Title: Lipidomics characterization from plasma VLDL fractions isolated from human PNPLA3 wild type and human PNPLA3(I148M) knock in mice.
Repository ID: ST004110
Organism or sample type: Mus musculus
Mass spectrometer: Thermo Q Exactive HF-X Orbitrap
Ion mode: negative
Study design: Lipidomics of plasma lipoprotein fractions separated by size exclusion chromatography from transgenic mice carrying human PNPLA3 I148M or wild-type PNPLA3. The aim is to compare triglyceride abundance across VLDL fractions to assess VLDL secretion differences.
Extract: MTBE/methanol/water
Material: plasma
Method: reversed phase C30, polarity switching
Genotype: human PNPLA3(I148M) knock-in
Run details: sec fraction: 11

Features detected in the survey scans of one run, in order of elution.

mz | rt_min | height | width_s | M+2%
863.8434 | 23.26 | 2.0e5 | 88 | -
838.9496 | 23.26 | 1.2e5 | 20 | -
314.1090 | 23.27 | 1.3e5 | 48 | -
365.1354 | 23.27 | 8.2e4 | 8 | -
763.6050 | 23.27 | 7.8e4 | 10 | -
482.9578 | 23.29 | 1.8e5 | 140 | -
506.8725 | 23.29 | 1.1e5 | 31 | -
607.6046 | 23.29 | 1.0e5 | 42 | -
542.8557 | 23.29 | 8.6e4 | 16 | -
572.8879 | 23.29 | 7.5e4 | 12 | -
470.9135 | 23.29 | 7.4e4 | 14 | -
301.5277 | 23.29 | 6.9e4 | 9 | -
548.8830 | 23.30 | 9.1e4 | 11 | -
505.9040 | 23.30 | 8.3e4 | 5 | -
669.6299 | 23.30 | 7.3e4 | 6 | -
269.1400 | 23.32 | 1.4e5 | 64 | -
484.4464 | 23.32 | 9.0e4 | 19 | -
439.8893 | 23.32 | 8.5e4 | 5 | -
279.1212 | 23.32 | 7.3e4 | 5 | -
246.1213 | 23.33 | 9.1e4 | 15 | -
497.4400 | 23.33 | 8.2e4 | 11 | -
429.3574 | 23.33 | 7.8e4 | 14 | -
401.9257 | 23.33 | 7.3e4 | 8 | -
371.1692 | 23.35 | 1.1e5 | 18 | -
705.7143 | 23.35 | 1.1e5 | 4 | -
553.5025 | 23.35 | 7.3e4 | 10 | -
248.7310 | 23.36 | 1.7e5 | 23 | -
262.1237 | 23.36 | 1.2e5 | 30 | -
524.5137 | 23.36 | 8.5e4 | 8 | -
512.4776 | 23.36 | 7.0e4 | 5 | -
736.5863 | 23.38 | 1.2e5 | 41 | -
367.9072 | 23.38 | 1.2e5 | 54 | -
250.9808 | 23.38 | 1.2e5 | 34 | -
486.9522 | 23.38 | 8.9e4 | 30 | -
248.8290 | 23.39 | 1.1e5 | 31 | -
440.4195 | 23.39 | 1.0e5 | 45 | -
727.6006 | 23.39 | 9.7e4 | 14 | -
594.9643 | 23.39 | 9.1e4 | 14 | -
315.1426 | 23.39 | 7.4e4 | 18 | -
249.1498 | 23.41 | 1.2e5 | 75 | -
219.0984 | 23.41 | 7.8e4 | 9 | -
239.1294 | 23.41 | 7.4e4 | 6 | -
552.5454 | 23.41 | 6.1e4 | 4 | -
484.9553 | 23.42 | 1.8e5 | 17 | -
386.1301 | 23.42 | 1.2e5 | 9 | -
317.9656 | 23.42 | 1.2e5 | 24 | -
257.1255 | 23.42 | 1.1e5 | 6 | -
466.9448 | 23.42 | 1.1e5 | 34 | -
400.1089 | 23.42 | 7.3e4 | 5 | -
426.9514 | 23.44 | 9.5e4 | 6 | -
588.8356 | 23.44 | 9.1e4 | 7 | -
458.3926 | 23.44 | 8.4e4 | 10 | -
310.9313 | 23.45 | 1.3e5 | 83 | -
201.1130 | 23.45 | 9.4e4 | 32 | -
719.5866 | 23.45 | 7.2e4 | 9 | -
482.4668 | 23.46 | 1.3e5 | 28 | -
557.5034 | 23.46 | 1.1e5 | 50 | -
262.9896 | 23.46 | 9.3e4 | 21 | -
231.0486 | 23.46 | 7.2e4 | 17 | -
542.4863 | 23.48 | 1.7e5 | 128 | -
737.5815 | 23.48 | 8.4e4 | 7 | -
361.1486 | 23.49 | 1.1e5 | 8 | -
892.8792 | 23.49 | 1.0e5 | 23 | -
508.8940 | 23.49 | 7.7e4 | 17 | -
669.6299 | 23.51 | 9.3e4 | 12 | -
472.4072 | 23.51 | 6.4e4 | 6 | -
919.9065 | 23.52 | 1.5e5 | 16 | -
710.6500 | 23.54 | 1.2e5 | 27 | -
467.9484 | 23.54 | 1.1e5 | 46 | -
262.0750 | 23.54 | 9.2e4 | 8 | -
690.9560 | 23.55 | 1.9e5 | 58 | -
249.2135 | 23.55 | 1.3e5 | 7 | -
623.5997 | 23.55 | 1.1e5 | 33 | -
765.7339 | 23.55 | 1.1e5 | 10 | -
544.9674 | 23.55 | 1.1e5 | 38 | -
264.9345 | 23.57 | 8.5e4 | 9 | -
243.0604 | 23.57 | 6.8e4 | 6 | -
229.1806 | 23.58 | 6.3e4 | 7 | -
472.9364 | 23.60 | 1.5e5 | 35 | -
315.1035 | 23.60 | 1.0e5 | 9 | -
707.6939 | 23.60 | 8.9e4 | 16 | -
651.6307 | 23.61 | 9.4e4 | 15 | -
677.6823 | 23.61 | 9.4e4 | 33 | -
208.0726 | 23.61 | 8.1e4 | 11 | -
625.5772 | 23.62 | 1.9e5 | 98 | -
224.9794 | 23.62 | 1.5e5 | 20 | -
586.8382 | 23.62 | 1.3e5 | 24 | -
344.0911 | 23.62 | 1.1e5 | 8 | -
386.1301 | 23.62 | 1.1e5 | 15 | -
426.9511 | 23.62 | 1.1e5 | 14 | -
362.8765 | 23.62 | 8.0e4 | 11 | -
394.9763 | 23.62 | 6.7e4 | 5 | -
236.9299 | 23.64 | 1.4e5 | 73 | -
579.5731 | 23.64 | 1.2e5 | 38 | -
521.9148 | 23.64 | 1.1e5 | 8 | -
534.8668 | 23.64 | 9.4e4 | 9 | -
679.6628 | 23.64 | 9.4e4 | 27 | -
1029.8754 | 23.64 | 8.2e4 | 6 | -
510.4979 | 23.65 | 1.4e5 | 10 | -
257.1256 | 23.65 | 1.0e5 | 9 | -
301.5244 | 23.65 | 9.0e4 | 10 | -
212.9878 | 23.65 | 5.9e4 | 6 | -
737.7033 | 23.67 | 1.2e5 | 34 | -
719.5872 | 23.67 | 1.1e5 | 8 | -
507.8765 | 23.67 | 7.2e4 | 5 | -
793.6303 | 23.70 | 1.3e5 | 23 | -
262.9897 | 23.70 | 1.2e5 | 8 | -
691.6987 | 23.70 | 1.1e5 | 24 | -
331.1129 | 23.70 | 1.1e5 | 29 | -
613.5663 | 23.70 | 1.1e5 | 14 | -
510.8827 | 23.70 | 1.1e5 | 37 | -
466.9447 | 23.70 | 1.0e5 | 8 | -
522.9112 | 23.70 | 1.0e5 | 22 | -
358.0873 | 23.70 | 9.5e4 | 10 | -
838.9497 | 23.70 | 9.5e4 | 9 | -
378.9189 | 23.70 | 7.8e4 | 13 | -
501.4415 | 23.70 | 6.8e4 | 10 | -
273.1207 | 23.71 | 1.3e5 | 23 | -
635.6361 | 23.71 | 1.1e5 | 21 | -
204.9699 | 23.71 | 7.4e4 | 12 | -
352.8542 | 23.73 | 1.8e5 | 6 | -
500.7854 | 23.73 | 1.7e5 | 6 | -
705.7144 | 23.73 | 1.1e5 | 24 | -
472.9114 | 23.73 | 8.9e4 | 6 | -
737.5799 | 23.73 | 8.4e4 | 8 | -
498.7856 | 23.74 | 1.6e5 | 4 | -
262.0753 | 23.74 | 1.6e5 | 10 | -
361.1487 | 23.74 | 9.3e4 | 9 | -
230.0415 | 23.74 | 8.9e4 | 9 | -
727.6011 | 23.74 | 8.3e4 | 11 | -
300.0816 | 23.76 | 1.3e5 | 129 | -
315.0821 | 23.76 | 1.1e5 | 47 | -
588.8360 | 23.76 | 1.0e5 | 21 | -
346.8722 | 23.76 | 1.0e5 | 5 | -
239.1293 | 23.76 | 9.9e4 | 9 | -
342.0536 | 23.76 | 8.2e4 | 14 | -
681.6407 | 23.77 | 1.4e5 | 54 | -
506.8728 | 23.77 | 9.8e4 | 31 | -
323.0362 | 23.77 | 6.7e4 | 8 | -
514.9217 | 23.79 | 1.5e5 | 89 | -
400.1092 | 23.79 | 9.9e4 | 4 | -
221.1544 | 23.79 | 9.9e4 | 66 | -
384.0840 | 23.79 | 9.8e4 | 13 | -
264.9343 | 23.79 | 7.9e4 | 4 | -
852.9649 | 23.80 | 1.1e5 | 38 | -
344.0910 | 23.80 | 1.0e5 | 14 | -
697.6609 | 23.80 | 9.4e4 | 9 | -
707.6936 | 23.81 | 1.0e5 | 13 | -
201.1131 | 23.83 | 1.3e5 | 24 | -
313.0465 | 23.83 | 1.1e5 | 17 | -
663.6679 | 23.83 | 9.5e4 | 12 | -
427.1566 | 23.84 | 9.4e4 | 28 | -
623.6000 | 23.84 | 9.2e4 | 17 | -
237.0877 | 23.84 | 8.5e4 | 13 | -
626.5805 | 23.86 | 1.1e5 | 8 | -
314.1091 | 23.86 | 9.6e4 | 12 | -
714.6247 | 23.86 | 8.3e4 | 7 | -
202.9180 | 23.86 | 8.1e4 | 8 | -
462.3235 | 23.86 | 7.1e4 | 11 | -
421.9430 | 23.86 | 7.1e4 | 6 | -
225.8971 | 23.87 | 1.3e5 | 21 | -
485.1620 | 23.87 | 9.4e4 | 28 | -
525.4712 | 23.89 | 1.3e5 | 48 | -
230.0415 | 23.89 | 9.7e4 | 7 | -
736.5864 | 23.90 | 1.1e5 | 17 | -
266.9105 | 23.90 | 9.2e4 | 7 | -
439.8893 | 23.90 | 8.2e4 | 16 | -
442.8948 | 23.92 | 1.3e5 | 111 | -
249.2192 | 23.92 | 9.4e4 | 11 | -
394.9760 | 23.92 | 8.6e4 | 5 | -
231.0484 | 23.92 | 7.5e4 | 10 | -
753.7237 | 23.92 | 6.6e4 | 6 | -
426.9854 | 23.93 | 1.2e5 | 19 | -
300.9763 | 23.93 | 1.1e5 | 14 | -
285.9675 | 23.93 | 1.1e5 | 7 | -
579.5728 | 23.93 | 1.0e5 | 13 | -
315.1427 | 23.93 | 1.0e5 | 10 | -
472.4074 | 23.93 | 7.3e4 | 10 | -
556.8717 | 23.95 | 9.6e4 | 6 | -
710.6510 | 23.95 | 9.6e4 | 6 | -
265.1483 | 23.95 | 8.4e4 | 7 | -
215.1282 | 23.95 | 7.9e4 | 9 | -
383.1190 | 23.95 | 6.6e4 | 11 | -
641.5987 | 23.96 | 1.3e5 | 24 | -
257.1257 | 23.96 | 1.1e5 | 18 | -
947.9378 | 23.96 | 1.1e5 | 12 | -
456.8981 | 23.96 | 1.1e5 | 33 | -
262.9896 | 23.96 | 1.0e5 | 11 | -
494.9711 | 23.96 | 9.4e4 | 7 | -
585.5352 | 23.97 | 1.3e5 | 57 | -
358.0872 | 23.97 | 1.1e5 | 11 | -
244.1068 | 23.97 | 1.0e5 | 9 | -
371.1688 | 23.97 | 9.7e4 | 26 | -
333.9385 | 23.97 | 8.3e4 | 8 | -
494.8534 | 23.97 | 7.5e4 | 8 | -
229.1084 | 23.97 | 6.6e4 | 9 | -
385.9393 | 23.99 | 1.5e5 | 23 | -
508.8944 | 23.99 | 1.1e5 | 20 | -
570.8900 | 24.00 | 1.2e5 | 13 | -
250.1600 | 24.00 | 1.0e5 | 17 | -
621.6204 | 24.00 | 9.9e4 | 11 | -
212.9879 | 24.00 | 8.8e4 | 10 | -
607.6061 | 24.00 | 7.2e4 | 4 | -
399.9604 | 24.02 | 9.9e4 | 17 | -
267.0104 | 24.02 | 8.5e4 | 10 | -
553.5032 | 24.02 | 7.4e4 | 5 | -
504.8767 | 24.03 | 6.8e4 | 14 | -
854.9627 | 24.05 | 9.7e4 | 13 | -
429.1364 | 24.05 | 8.7e4 | 10 | -
669.6290 | 24.05 | 8.5e4 | 10 | -
225.8972 | 24.05 | 6.8e4 | 6 | -
679.6624 | 24.06 | 8.6e4 | 9 | -
542.8557 | 24.06 | 8.3e4 | 14 | -
440.4196 | 24.08 | 1.0e5 | 23 | -
737.5809 | 24.08 | 9.8e4 | 10 | -
229.9160 | 24.08 | 9.3e4 | 13 | -
426.4044 | 24.08 | 9.3e4 | 22 | -
510.8822 | 24.08 | 8.4e4 | 9 | -
453.1364 | 24.08 | 7.4e4 | 17 | -
492.8562 | 24.09 | 1.1e5 | 24 | -
262.1237 | 24.09 | 1.1e5 | 9 | -
202.9180 | 24.09 | 9.0e4 | 14 | -
467.9486 | 24.11 | 9.2e4 | 16 | -
258.1215 | 24.11 | 8.2e4 | 28 | -
572.8876 | 24.11 | 7.6e4 | 12 | -
264.9345 | 24.12 | 1.3e5 | 37 | -
472.9114 | 24.12 | 9.7e4 | 12 | -
556.8723 | 24.12 | 8.3e4 | 7 | -
510.4982 | 24.12 | 7.8e4 | 7 | -
507.8766 | 24.12 | 6.4e4 | 6 | -
217.1196 | 24.12 | 5.5e4 | 8 | -
362.8762 | 24.13 | 1.2e5 | 17 | -
439.8890 | 24.13 | 9.5e4 | 17 | -
230.0414 | 24.13 | 9.4e4 | 15 | -
239.1294 | 24.13 | 6.7e4 | 10 | -
681.6405 | 24.15 | 1.4e5 | 71 | -
525.4714 | 24.15 | 1.1e5 | 7 | -
588.8357 | 24.15 | 9.7e4 | 28 | -
229.9375 | 24.15 | 7.5e4 | 5 | -
540.8584 | 24.16 | 1.7e5 | 35 | -
250.9808 | 24.16 | 1.3e5 | 49 | -
278.1110 | 24.16 | 1.2e5 | 91 | -
651.6309 | 24.16 | 1.0e5 | 7 | -
247.7949 | 24.16 | 9.5e4 | 30 | -
607.6050 | 24.16 | 8.7e4 | 8 | -
219.0984 | 24.16 | 8.6e4 | 4 | -
472.4080 | 24.16 | 7.3e4 | 8 | -
248.8279 | 24.18 | 1.2e5 | 56 | -
249.2187 | 24.18 | 9.2e4 | 9 | -
454.4357 | 24.19 | 1.3e5 | 89 | -
383.3535 | 24.19 | 1.1e5 | 73 | -
586.8383 | 24.19 | 1.1e5 | 23 | -
200.9190 | 24.19 | 9.9e4 | 23 | -
315.1035 | 24.19 | 9.3e4 | 6 | -
506.8722 | 24.19 | 9.1e4 | 13 | -
485.1623 | 24.19 | 8.7e4 | 24 | -
725.6940 | 24.19 | 8.7e4 | 10 | -
231.0486 | 24.19 | 7.4e4 | 17 | -
209.1544 | 24.21 | 2.0e5 | 188 | -
507.2079 | 24.21 | 1.8e5 | 114 | -
623.5998 | 24.21 | 9.5e4 | 8 | -
215.1651 | 24.22 | 7.6e4 | 6 | -
710.6498 | 24.22 | 7.6e4 | 9 | -
304.1268 | 24.24 | 9.9e4 | 10 | -
460.8921 | 24.24 | 9.6e4 | 11 | -
317.9658 | 24.24 | 9.5e4 | 15 | -
294.0978 | 24.24 | 8.9e4 | 6 | -
585.5350 | 24.25 | 1.1e5 | 30 | -
501.4410 | 24.25 | 8.2e4 | 21 | -
468.4511 | 24.27 | 1.4e5 | 84 | -
496.4825 | 24.27 | 1.3e5 | 7 | -
399.9603 | 24.27 | 1.2e5 | 26 | -
262.1238 | 24.27 | 1.0e5 | 25 | -
649.6517 | 24.27 | 9.5e4 | 5 | -
301.5256 | 24.27 | 8.9e4 | 8 | -
514.4548 | 24.28 | 1.7e5 | 132 | -
247.0941 | 24.28 | 1.4e5 | 66 | -
426.9512 | 24.28 | 1.2e5 | 65 | -
313.0465 | 24.28 | 9.9e4 | 15 | -
339.2007 | 24.28 | 8.8e4 | 8 | -
208.0726 | 24.28 | 8.4e4 | 22 | -
538.5296 | 24.28 | 8.0e4 | 9 | -
248.7308 | 24.29 | 1.5e5 | 23 | -
365.1352 | 24.29 | 9.4e4 | 6 | -
494.8532 | 24.29 | 8.8e4 | 5 | -
798.6072 | 24.31 | 1.6e5 | 69 | -
765.7333 | 24.31 | 1.4e5 | 9 | -
265.1478 | 24.31 | 1.1e5 | 3 | -
400.1087 | 24.31 | 1.1e5 | 25 | -
838.9484 | 24.31 | 1.1e5 | 26 | -
466.9451 | 24.31 | 8.0e4 | 10 | -
243.1026 | 24.31 | 5.9e4 | 9 | -
656.8862 | 24.32 | 1.7e5 | 16 | -
836.8154 | 24.32 | 1.7e5 | 19 | -
570.5175 | 24.32 | 1.3e5 | 17 | -
213.0991 | 24.32 | 1.2e5 | 30 | -
607.6045 | 24.32 | 1.1e5 | 11 | -
484.4464 | 24.32 | 8.9e4 | 14 | -
794.6332 | 24.32 | 7.0e4 | 8 | -
414.1250 | 24.37 | 1.3e5 | 81 | -
331.1130 | 24.37 | 1.0e5 | 14 | -
626.5804 | 24.38 | 1.3e5 | 31 | -
440.4195 | 24.38 | 9.9e4 | 9 | -
212.9880 | 24.38 | 5.7e4 | 8 | -
384.0838 | 24.40 | 1.0e5 | 21 | -
613.5672 | 24.40 | 9.3e4 | 17 | -
241.1444 | 24.40 | 9.0e4 | 10 | -
635.6363 | 24.40 | 8.1e4 | 10 | -
253.0892 | 24.40 | 7.6e4 | 9 | -
594.9640 | 24.41 | 1.4e5 | 32 | -
250.9644 | 24.41 | 1.2e5 | 63 | -
294.9534 | 24.41 | 1.0e5 | 7 | -
470.9135 | 24.41 | 6.8e4 | 5 | -
595.5687 | 24.43 | 1.2e5 | 11 | -
329.0980 | 24.43 | 1.1e5 | 10 | -
267.0106 | 24.43 | 1.1e5 | 13 | -
621.6202 | 24.43 | 9.7e4 | 24 | -
641.5976 | 24.43 | 9.5e4 | 8 | -
225.8970 | 24.43 | 7.0e4 | 7 | -
301.5260 | 24.43 | 6.8e4 | 5 | -
273.1207 | 24.44 | 1.5e5 | 43 | -
362.8762 | 24.44 | 1.1e5 | 7 | -
237.0877 | 24.44 | 1.1e5 | 7 | -
649.6505 | 24.44 | 7.6e4 | 7 | -
287.0696 | 24.46 | 1.6e5 | 31 | -
598.5489 | 24.46 | 1.4e5 | 115 | -
737.7031 | 24.46 | 1.1e5 | 8 | -
456.8980 | 24.46 | 1.1e5 | 10 | -
524.5136 | 24.46 | 1.0e5 | 20 | -
570.8901 | 24.46 | 8.6e4 | 8 | -
215.1282 | 24.46 | 7.5e4 | 10 | -
371.9016 | 24.47 | 1.3e5 | 81 | -
276.1038 | 24.47 | 1.3e5 | 10 | -
490.8590 | 24.47 | 1.1e5 | 29 | -
262.9896 | 24.47 | 1.1e5 | 31 | -
446.9065 | 24.47 | 1.1e5 | 8 | -
244.1068 | 24.47 | 1.1e5 | 51 | -
460.8918 | 24.47 | 1.0e5 | 12 | -
201.1129 | 24.47 | 7.5e4 | 7 | -
265.1479 | 24.48 | 8.2e4 | 7 | -
315.0819 | 24.50 | 1.1e5 | 9 | -
744.5988 | 24.50 | 1.0e5 | 10 | -
727.6002 | 24.50 | 7.7e4 | 14 | -
315.1035 | 24.51 | 1.0e5 | 12 | -
510.4977 | 24.51 | 8.9e4 | 13 | -
308.9164 | 24.51 | 7.3e4 | 10 | -
236.9300 | 24.53 | 1.3e5 | 7 | -
947.9379 | 24.53 | 1.0e5 | 7 | -
208.0725 | 24.53 | 1.0e5 | 16 | -
651.6308 | 24.53 | 9.9e4 | 10 | -
250.1598 | 24.53 | 8.8e4 | 14 | -
697.6614 | 24.53 | 8.5e4 | 16 | -
522.9112 | 24.54 | 1.1e5 | 35 | -
229.9375 | 24.54 | 1.0e5 | 11 | -
462.3233 | 24.54 | 8.0e4 | 9 | -
709.6757 | 24.54 | 7.9e4 | 5 | -
556.8713 | 24.56 | 1.1e5 | 41 | -
262.0750 | 24.56 | 1.0e5 | 6 | -
402.9849 | 24.57 | 1.2e5 | 8 | -
579.5732 | 24.57 | 1.1e5 | 31 | -
314.1090 | 24.57 | 1.1e5 | 32 | -
525.4711 | 24.57 | 9.6e4 | 8 | -
705.7149 | 24.57 | 8.1e4 | 6 | -
208.0495 | 24.57 | 8.1e4 | 7 | -
572.8880 | 24.59 | 8.6e4 | 10 | -
323.0362 | 24.59 | 6.4e4 | 8 | -
248.7309 | 24.60 | 1.5e5 | 28 | -
492.8562 | 24.60 | 1.1e5 | 47 | -
300.9759 | 24.60 | 1.1e5 | 17 | -
344.0909 | 24.60 | 1.0e5 | 12 | -
257.1255 | 24.60 | 9.7e4 | 8 | -
227.0930 | 24.60 | 7.3e4 | 8 | -
593.5889 | 24.62 | 1.4e5 | 42 | -
765.7338 | 24.62 | 1.0e5 | 5 | -
269.1401 | 24.62 | 1.0e5 | 32 | -
264.9345 | 24.62 | 8.5e4 | 5 | -
221.1543 | 24.62 | 7.4e4 | 10 | -
250.9644 | 24.63 | 1.3e5 | 17 | -
920.9075 | 24.63 | 1.1e5 | 5 | -
239.1289 | 24.63 | 6.3e4 | 8 | -
294.9536 | 24.64 | 1.1e5 | 6 | -
919.9057 | 24.64 | 9.8e4 | 20 | -
486.4236 | 24.66 | 1.6e5 | 127 | -
362.8763 | 24.66 | 8.6e4 | 6 | -
892.8781 | 24.67 | 1.1e5 | 5 | -
584.8410 | 24.67 | 1.0e5 | 9 | -
266.9101 | 24.67 | 9.0e4 | 7 | -
737.7025 | 24.67 | 8.6e4 | 9 | -
273.1208 | 24.69 | 1.2e5 | 20 | -
586.8378 | 24.69 | 1.1e5 | 4 | -
427.1068 | 24.69 | 8.9e4 | 7 | -
224.9727 | 24.72 | 1.9e5 | 12 | -
325.1846 | 24.72 | 1.6e5 | 58 | -
891.8750 | 24.72 | 1.5e5 | 46 | -
522.9114 | 24.72 | 1.2e5 | 7 | -
315.0820 | 24.72 | 1.1e5 | 44 | -
427.1565 | 24.72 | 1.0e5 | 38 | -
247.7949 | 24.72 | 1.0e5 | 22 | -
276.1039 | 24.72 | 8.9e4 | 7 | -
200.9192 | 24.72 | 8.5e4 | 15 | -
